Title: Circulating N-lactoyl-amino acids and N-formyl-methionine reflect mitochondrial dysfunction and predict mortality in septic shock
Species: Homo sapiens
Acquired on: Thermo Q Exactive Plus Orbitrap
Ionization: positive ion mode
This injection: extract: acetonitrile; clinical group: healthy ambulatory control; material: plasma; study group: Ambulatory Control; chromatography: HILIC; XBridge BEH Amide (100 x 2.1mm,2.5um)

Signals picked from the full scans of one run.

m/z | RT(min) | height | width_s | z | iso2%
124.087 | 1.40 | 1.4e8 | 5 | - | -
139.074 | 1.40 | 6.6e6 | 5 | - | -
98.071 | 1.40 | 4.5e6 | 5 | - | -
83.060 | 1.40 | 1.9e6 | 5 | - | -
137.095 | 1.40 | 1.5e6 | 6 | - | -
88.076 | 1.43 | 1.5e6 | 6 | - | -
118.123 | 1.43 | 1.1e6 | 6 | - | -
180.159 | 1.45 | 2.9e6 | 4 | - | -
584.263 | 1.45 | 2.9e6 | 4 | - | -
279.232 | 1.45 | 2.4e6 | 4 | 1 | -
164.136 | 1.45 | 2.0e6 | 4 | - | -
284.116 | 1.45 | 1.7e6 | 6 | - | -
585.270 | 1.46 | 4.1e6 | 5 | 1 | -
581.239 | 1.46 | 2.9e6 | 5 | 1 | -
283.108 | 1.46 | 1.5e6 | 5 | - | -
285.124 | 1.46 | 1.4e6 | 5 | - | -
207.159 | 1.46 | 1.3e6 | 5 | - | -
834.600 | 1.48 | 1.6e7 | 6 | 1 | -
832.584 | 1.48 | 6.0e6 | 5 | 1 | -
792.589 | 1.48 | 4.7e6 | 6 | 1 | -
830.568 | 1.48 | 2.6e6 | 5 | 1 | -
818.605 | 1.48 | 1.8e6 | 5 | 1 | -
790.574 | 1.48 | 1.5e6 | 5 | 1 | -
149.117 | 1.48 | 1.4e6 | 6 | - | -
820.583 | 1.48 | 1.4e6 | 6 | 1 | -
86.949 | 1.48 | 1.2e6 | 9 | - | -
782.569 | 1.50 | 2.0e8 | 6 | 1 | -
806.569 | 1.50 | 8.4e7 | 5 | 1 | -
810.600 | 1.50 | 6.2e7 | 6 | 1 | 24
808.583 | 1.50 | 5.6e7 | 5 | 1 | -
780.553 | 1.50 | 2.3e7 | 6 | 1 | -
794.604 | 1.50 | 9.3e6 | 6 | 1 | -
768.589 | 1.50 | 8.3e6 | 6 | 1 | 25
766.574 | 1.50 | 8.2e6 | 6 | 1 | -
836.613 | 1.50 | 7.2e6 | 5 | 1 | 23
87.062 | 1.50 | 5.5e6 | 5 | - | -
89.617 | 1.50 | 4.5e6 | 5 | - | -
796.583 | 1.50 | 3.9e6 | 6 | 1 | 30
84.394 | 1.50 | 3.0e6 | 5 | 1 | -
804.553 | 1.50 | 2.9e6 | 6 | 1 | -
90.065 | 1.50 | 2.9e6 | 5 | - | -
89.841 | 1.50 | 2.4e6 | 5 | - | -
89.728 | 1.50 | 2.2e6 | 5 | - | -
778.537 | 1.50 | 1.6e6 | 6 | 1 | -
90.176 | 1.50 | 1.5e6 | 6 | - | -
820.620 | 1.50 | 1.5e6 | 6 | 1 | -
792.552 | 1.50 | 1.2e6 | 6 | 1 | -
89.952 | 1.50 | 1.1e6 | 5 | - | -
86.726 | 1.50 | 1.1e6 | 6 | - | -
784.583 | 1.52 | 8.7e7 | 7 | 1 | -
84.284 | 1.52 | 1.1e7 | 4 | - | -
84.282 | 1.52 | 3.6e6 | 5 | - | -
87.174 | 1.52 | 3.5e6 | 7 | - | -
754.538 | 1.52 | 3.2e6 | 7 | 1 | -
742.574 | 1.52 | 2.8e6 | 8 | 1 | -
768.553 | 1.52 | 2.1e6 | 7 | 1 | -
84.508 | 1.52 | 1.6e6 | 4 | 1 | -
770.567 | 1.52 | 1.6e6 | 8 | 1 | -
758.570 | 1.54 | 3.0e8 | 7 | 1 | 30
756.553 | 1.54 | 1.7e7 | 7 | 1 | -
86.950 | 1.54 | 6.3e6 | 9 | - | -
772.584 | 1.54 | 5.2e6 | 8 | 1 | 30
744.588 | 1.54 | 1.7e6 | 8 | 1 | -
786.600 | 1.56 | 6.8e7 | 9 | 1 | 15
732.553 | 1.56 | 1.2e7 | 6 | 1 | 25
730.537 | 1.56 | 8.6e6 | 7 | 1 | -
84.395 | 1.56 | 7.7e6 | 6 | - | -
744.553 | 1.56 | 4.2e6 | 7 | 1 | -
87.398 | 1.56 | 3.4e6 | 7 | - | -
746.567 | 1.56 | 2.3e6 | 8 | 1 | 19
87.510 | 1.56 | 1.6e6 | 7 | - | -
195.088 | 1.58 | 1.8e7 | 6 | 1 | -
84.284 | 1.58 | 1.7e7 | 7 | - | -
84.507 | 1.58 | 3.7e6 | 6 | - | -
706.537 | 1.58 | 2.4e6 | 6 | 1 | 11
84.619 | 1.58 | 1.7e6 | 7 | - | -
137.071 | 1.58 | 1.3e6 | 13 | 1 | -
758.513 | 1.58 | 1.2e6 | 8 | - | -
403.360 | 1.60 | 1.9e7 | 5 | 1 | -
701.558 | 1.60 | 1.6e7 | 5 | 1 | -
426.357 | 1.60 | 1.0e7 | 4 | 1 | -
400.342 | 1.60 | 5.8e6 | 5 | 1 | -
424.342 | 1.60 | 4.2e6 | 5 | - | -
114.091 | 1.60 | 2.9e6 | 5 | - | -
344.243 | 1.60 | 1.8e6 | 4 | - | -
398.326 | 1.60 | 1.8e6 | 5 | - | -
428.374 | 1.60 | 1.5e6 | 5 | 1 | -
757.620 | 1.60 | 1.3e6 | 6 | - | -
703.574 | 1.62 | 2.1e7 | 5 | 1 | 10
381.367 | 1.62 | 2.0e7 | 5 | 1 | 3
675.543 | 1.62 | 8.1e6 | 5 | 1 | -
729.590 | 1.62 | 5.1e6 | 5 | 1 | -
811.665 | 1.62 | 2.5e6 | 6 | 1 | -
689.558 | 1.62 | 2.4e6 | 5 | - | -
673.527 | 1.62 | 1.9e6 | 5 | 1 | -
731.605 | 1.62 | 1.6e6 | 6 | - | -
785.648 | 1.62 | 1.5e6 | 6 | 1 | -
904.589 | 1.62 | 1.1e6 | 6 | - | -
480.344 | 1.64 | 4.4e6 | 5 | 1 | -
370.295 | 1.64 | 2.8e6 | 6 | 1 | -
572.371 | 1.64 | 1.2e6 | 5 | - | -
524.371 | 1.66 | 1.0e8 | 6 | 1 | 5
568.339 | 1.66 | 1.1e7 | 5 | 1 | -
583.254 | 1.66 | 5.1e6 | 5 | 1 | 7
299.139 | 1.66 | 4.0e6 | 6 | 1 | -
570.355 | 1.66 | 3.3e6 | 6 | 1 | -
548.371 | 1.66 | 1.5e6 | 5 | 1 | -
522.355 | 1.68 | 1.1e8 | 6 | 1 | -
544.339 | 1.68 | 4.5e7 | 5 | 1 | -
546.355 | 1.68 | 1.6e7 | 6 | 1 | -
184.073 | 1.68 | 3.1e6 | 16 | 1 | -
368.279 | 1.68 | 1.3e6 | 5 | 1 | -
520.339 | 1.70 | 2.2e8 | 6 | 1 | -
510.355 | 1.70 | 7.8e6 | 5 | 1 | 4
542.323 | 1.70 | 4.2e6 | 6 | 1 | -
508.376 | 1.70 | 1.9e6 | 5 | 1 | -
104.107 | 1.70 | 1.0e6 | 6 | - | -
496.340 | 1.72 | 4.1e8 | 6 | 1 | 5
502.292 | 1.72 | 5.8e6 | 6 | 1 | -
518.322 | 1.72 | 5.7e6 | 7 | - | -
991.671 | 1.72 | 5.3e6 | 5 | 1 | 16
526.292 | 1.72 | 3.1e6 | 6 | 1 | -
508.339 | 1.72 | 1.8e6 | 7 | 1 | -
494.324 | 1.74 | 1.7e7 | 6 | 1 | -
482.324 | 1.74 | 8.6e6 | 6 | 1 | 4
480.308 | 1.74 | 4.1e6 | 6 | 1 | -
554.392 | 1.74 | 2.4e6 | 7 | 1 | 7
482.360 | 1.74 | 2.3e6 | 6 | 1 | -
342.263 | 1.74 | 1.1e6 | 6 | 1 | -
478.292 | 1.76 | 8.7e6 | 6 | 1 | -
468.308 | 1.78 | 1.3e7 | 6 | 1 | 4
454.292 | 1.78 | 1.7e6 | 7 | 1 | 4
74.096 | 1.78 | 1.3e6 | 17 | - | -
100.076 | 1.82 | 9.7e6 | 11 | 1 | -
403.360 | 1.82 | 3.7e6 | 7 | - | -
400.341 | 1.82 | 1.1e6 | 7 | 1 | -
181.072 | 1.84 | 5.7e6 | 10 | 1 | -
100.076 | 1.86 | 9.1e6 | 10 | 1 | -
381.367 | 1.86 | 5.7e6 | 8 | 1 | 3
123.055 | 1.94 | 3.8e6 | 8 | 1 | -
118.086 | 1.96 | 1.1e6 | 18 | 1 | -
185.128 | 2.06 | 6.3e6 | 12 | 1 | 1
568.339 | 2.20 | 2.4e6 | 28 | - | -
526.377 | 2.20 | 1.2e6 | 28 | - | -
153.066 | 2.22 | 6.4e6 | 16 | 1 | 1
547.358 | 2.22 | 1.4e6 | 29 | - | -
510.355 | 2.28 | 2.5e6 | 30 | - | -
498.345 | 2.34 | 6.9e6 | 26 | - | -
494.324 | 2.34 | 6.1e6 | 26 | 1 | -
554.392 | 2.34 | 2.9e6 | 16 | 1 | 6
991.671 | 2.34 | 1.7e6 | 18 | 1 | 17
519.325 | 2.34 | 1.6e6 | 26 | - | -
578.392 | 2.34 | 1.5e6 | 13 | 1 | -
496.302 | 2.34 | 1.0e6 | 24 | 1 | -
116.071 | 2.38 | 1.1e6 | 9 | 1 | -
518.322 | 2.40 | 5.5e6 | 25 | - | -
482.324 | 2.40 | 3.2e6 | 25 | 1 | -
502.292 | 2.40 | 1.9e6 | 27 | 1 | -
468.308 | 2.42 | 6.4e6 | 23 | 1 | 4
478.293 | 2.42 | 3.5e6 | 24 | 1 | -
314.232 | 2.42 | 2.1e6 | 26 | 1 | 3
316.248 | 2.42 | 2.0e6 | 29 | 1 | 2
480.309 | 2.42 | 1.4e6 | 23 | 1 | -
534.295 | 2.42 | 1.3e6 | 12 | 1 | 8
121.072 | 2.61 | 1.4e6 | 9 | 1 | -
291.236 | 2.82 | 1.4e7 | 23 | 1 | -
288.217 | 2.88 | 1.7e6 | 23 | 1 | 1
583.255 | 3.01 | 1.8e6 | 22 | 1 | 6
159.028 | 3.10 | 6.7e6 | 6 | 1 | -
175.002 | 3.10 | 1.5e6 | 6 | 1 | 6
137.046 | 3.16 | 3.5e7 | 6 | 1 | 1
113.035 | 3.18 | 8.6e6 | 7 | 1 | -
286.201 | 3.18 | 7.9e6 | 12 | 1 | 1
250.104 | 3.18 | 7.8e6 | 6 | 1 | -
245.077 | 3.18 | 1.7e6 | 7 | 1 | -
136.048 | 3.20 | 3.3e6 | 9 | 1 | 15
249.107 | 3.23 | 1.1e6 | 7 | - | -
114.066 | 3.25 | 9.3e8 | 12 | 1 | -
227.125 | 3.25 | 1.3e8 | 9 | 1 | -
115.063 | 3.25 | 1.1e7 | 12 | - | -
228.122 | 3.25 | 2.8e6 | 8 | - | -
172.119 | 3.25 | 1.1e6 | 11 | 1 | -
115.069 | 3.29 | 3.9e7 | 12 | 1 | -
114.062 | 3.29 | 5.7e6 | 13 | 1 | 8
114.061 | 3.31 | 2.4e6 | 9 | - | -
114.069 | 3.35 | 5.9e6 | 12 | 1 | 7
114.071 | 3.35 | 3.5e6 | 12 | - | -
166.072 | 3.35 | 1.9e6 | 8 | 1 | -
114.072 | 3.35 | 1.7e6 | 11 | - | -
260.186 | 3.43 | 2.6e6 | 9 | 1 | 1
160.133 | 3.43 | 1.1e6 | 11 | 1 | -
116.107 | 3.48 | 2.3e6 | 5 | 1 | -
181.053 | 3.56 | 2.2e6 | 9 | 1 | 5
150.113 | 3.56 | 1.4e6 | 6 | 1 | -
336.053 | 3.65 | 1.6e6 | 19 | - | -
265.118 | 3.69 | 2.8e7 | 5 | 1 | 1
713.067 | 3.69 | 6.3e6 | 20 | 1 | 79
711.070 | 3.69 | 5.1e6 | 20 | 1 | -
130.050 | 3.69 | 3.3e6 | 5 | 1 | -
338.050 | 3.69 | 3.3e6 | 20 | - | -
